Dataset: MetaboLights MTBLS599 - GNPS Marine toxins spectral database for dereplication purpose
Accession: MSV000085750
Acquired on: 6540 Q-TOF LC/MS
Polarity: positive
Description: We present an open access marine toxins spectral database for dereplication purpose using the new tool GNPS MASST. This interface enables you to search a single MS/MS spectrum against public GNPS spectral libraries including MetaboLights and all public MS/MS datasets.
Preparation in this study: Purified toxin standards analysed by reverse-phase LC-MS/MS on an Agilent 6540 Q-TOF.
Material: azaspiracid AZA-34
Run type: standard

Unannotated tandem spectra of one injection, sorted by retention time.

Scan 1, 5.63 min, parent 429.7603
MZ, Relative intensity
60.0440, 0.124
62.9283, 0.490
64.9262, 0.206
65.0377, 0.122
67.0541, 0.326
69.0694, 0.273
70.0644, 0.237
71.0485, 0.170
71.0850, 0.437
73.0279, 0.155
77.0380, 0.290
79.0536, 0.198
81.0690, 0.302
87.0432, 0.255
88.0751, 0.181
89.0594, 1.000
91.0534, 0.278
93.0697, 0.144
95.0847, 0.300
109.0996, 0.149
123.0792, 0.125
133.0856, 0.155

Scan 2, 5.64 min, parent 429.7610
MZ, Relative intensity
62.9286, 0.497
64.9263, 0.206
65.0383, 0.179
67.0531, 0.362
69.0690, 0.228
70.0647, 0.324
71.0486, 0.209
71.0852, 0.361
73.0280, 0.210
77.0378, 0.422
79.0538, 0.264
81.0686, 0.344
83.0852, 0.172
85.1008, 0.180
87.0440, 0.219
88.0747, 0.144
89.0592, 1.000
91.0535, 0.274
93.0687, 0.161
95.0846, 0.245
105.0690, 0.151
107.0845, 0.146

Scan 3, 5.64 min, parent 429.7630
MZ, Relative intensity
60.0447, 0.149
62.9284, 0.434
64.9262, 0.185
65.0375, 0.142
67.0537, 0.331
69.0692, 0.340
70.0642, 0.360
71.0849, 0.355
73.0278, 0.158
77.0379, 0.306
79.0538, 0.229
81.0695, 0.350
85.1003, 0.140
87.0436, 0.244
88.0748, 0.158
89.0592, 1.000
91.0536, 0.338
93.0694, 0.140
95.0845, 0.238
105.0692, 0.143
109.1000, 0.124
133.0848, 0.259

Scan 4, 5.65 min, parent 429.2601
MZ, Relative intensity
62.9285, 0.600
64.9272, 0.274
65.0377, 0.205
67.0539, 0.519
69.0689, 0.379
70.0646, 0.471
71.0487, 0.272
71.0848, 0.347
73.0282, 0.273
77.0378, 0.398
79.0538, 0.294
81.0693, 0.360
83.0845, 0.214
87.0432, 0.393
88.0748, 0.151
89.0589, 1.000
91.0535, 0.333
93.0687, 0.161
95.0848, 0.373
107.0843, 0.143
109.1009, 0.161
133.0843, 0.198

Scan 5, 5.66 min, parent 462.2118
MZ, Relative intensity
62.9230, 0.483
64.9211, 0.182
67.0473, 0.400
69.0634, 0.231
70.0584, 0.407
71.0422, 0.164
71.0783, 0.363
73.0216, 0.207
77.0312, 0.373
79.0471, 0.287
81.0619, 0.269
83.0776, 0.204
85.0933, 0.173
87.0360, 0.318
88.0667, 0.130
89.0513, 1.000
91.0462, 0.349
93.0610, 0.200
95.0769, 0.190
105.0599, 0.134
107.0745, 0.154
133.0741, 0.177

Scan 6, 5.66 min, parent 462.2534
MZ, Relative intensity
62.9285, 0.582
64.9261, 0.291
67.0535, 0.374
69.0692, 0.365
70.0650, 0.441
71.0485, 0.208
71.0850, 0.393
73.0276, 0.184
77.0381, 0.497
79.0537, 0.250
81.0692, 0.404
83.0855, 0.149
85.1006, 0.209
87.0432, 0.241
88.0754, 0.214
89.0591, 1.000
91.0535, 0.391
93.0686, 0.244
95.0843, 0.226
97.0641, 0.177
109.1007, 0.243
133.0849, 0.226

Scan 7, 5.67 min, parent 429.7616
MZ, Relative intensity
62.9286, 0.437
64.9270, 0.255
67.0540, 0.541
69.0694, 0.351
70.0649, 0.489
71.0484, 0.226
71.0850, 0.333
73.0274, 0.183
77.0376, 0.592
79.0536, 0.272
81.0689, 0.319
83.0848, 0.231
87.0438, 0.329
88.0751, 0.281
89.0593, 1.000
91.0532, 0.406
93.0690, 0.210
95.0849, 0.225
105.0686, 0.162
107.0841, 0.170
109.0998, 0.188
133.0864, 0.266

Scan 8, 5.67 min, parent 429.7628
MZ, Relative intensity
62.9284, 0.534
64.9265, 0.206
65.0377, 0.150
67.0538, 0.372
69.0692, 0.438
70.0650, 0.445
71.0489, 0.235
71.0848, 0.408
73.0273, 0.267
77.0378, 0.527
79.0534, 0.286
81.0690, 0.292
83.0846, 0.152
87.0430, 0.233
88.0752, 0.185
89.0590, 1.000
91.0535, 0.459
93.0686, 0.212
95.0852, 0.244
107.0825, 0.181
109.1001, 0.172
133.0857, 0.243

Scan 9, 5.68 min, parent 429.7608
MZ, Relative intensity
62.9285, 0.585
64.9259, 0.253
65.0381, 0.191
67.0538, 0.432
69.0694, 0.378
70.0645, 0.415
71.0487, 0.266
71.0846, 0.364
73.0280, 0.248
73.0650, 0.171
77.0377, 0.436
79.0539, 0.289
81.0686, 0.374
83.0849, 0.194
87.0432, 0.344
88.0746, 0.241
89.0592, 1.000
90.9752, 0.180
91.0538, 0.693
95.0849, 0.292
109.0998, 0.205
133.0864, 0.232

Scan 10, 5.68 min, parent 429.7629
MZ, Relative intensity
62.9287, 0.543
64.9269, 0.305
65.0377, 0.187
67.0532, 0.484
69.0696, 0.365
70.0646, 0.507
71.0490, 0.336
71.0852, 0.416
73.0279, 0.233
77.0380, 0.497
79.0523, 0.264
81.0689, 0.415
85.1001, 0.241
87.0431, 0.349
88.0751, 0.268
89.0587, 1.000
91.0534, 0.997
93.0688, 0.277
95.0843, 0.297
101.0600, 0.154
109.1003, 0.203
133.0860, 0.249

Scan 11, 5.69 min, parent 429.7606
MZ, Relative intensity
62.9286, 0.335
64.9264, 0.143
65.0374, 0.163
67.0537, 0.284
69.0688, 0.236
70.0647, 0.269
71.0486, 0.180
71.0850, 0.285
73.0279, 0.150
77.0378, 0.283
79.0537, 0.263
81.0687, 0.251
83.0845, 0.139
85.1007, 0.157
87.0431, 0.203
88.0753, 0.169
89.0592, 0.697
91.0534, 1.000
93.0687, 0.210
95.0843, 0.206
109.0998, 0.142
133.0856, 0.176

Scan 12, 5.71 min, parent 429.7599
MZ, Relative intensity
62.9285, 0.102
64.9267, 0.042
65.0381, 0.062
67.0538, 0.090
69.0698, 0.093
70.0646, 0.069
71.0486, 0.077
71.0849, 0.064
73.0280, 0.060
77.0379, 0.097
79.0538, 0.067
81.0688, 0.074
83.0849, 0.041
85.1003, 0.046
87.0432, 0.063
88.0750, 0.039
89.0589, 0.192
91.0537, 1.000
92.0570, 0.065
93.0689, 0.051
95.0848, 0.056
133.0858, 0.038
